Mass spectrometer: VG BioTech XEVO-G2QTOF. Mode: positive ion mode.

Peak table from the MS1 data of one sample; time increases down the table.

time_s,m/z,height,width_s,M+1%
58,424.146,7.5e2,3,-
58,174.074,7.1e2,4,-
58,70.065,7.0e2,4,-
58,465.212,6.7e2,4,-
58,166.087,5.4e2,5,-
58,130.122,4.7e2,8,-
58,659.178,4.2e2,6,-
58,805.183,4.2e2,5,-
58,101.059,3.7e2,5,-
58,238.092,3.6e2,5,-
58,129.054,3.5e2,5,-
58,133.049,3.5e2,13,-
58,234.094,3.5e2,4,-
58,432.172,3.1e2,7,-
58,146.091,2.9e2,4,-
58,223.060,2.6e2,6,-
58,172.096,2.2e2,4,-
58,444.163,1.9e2,4,-
58,837.130,1.8e2,6,-
58,243.092,1.3e2,7,-
59,85.029,7.4e2,6,-
59,72.079,5.4e2,6,-
59,664.121,4.3e2,7,-
59,275.992,3.5e2,9,-
59,441.108,3.2e2,8,-
59,152.054,2.4e2,8,-
59,130.083,2.0e2,7,-
59,336.082,1.7e2,11,-
59,353.058,1.3e2,6,-
60,160.108,5.8e2,6,-
60,245.079,3.4e2,3,-
60,463.077,3.2e2,9,-
60,232.155,2.0e2,7,-
61,302.062,8.5e2,6,-
61,463.057,6.4e2,5,-
61,517.008,4.5e2,6,-
61,192.052,2.1e2,8,-
61,464.073,1.9e2,9,-
62,186.040,2.5e2,4,-
63,405.012,3.0e2,12,-
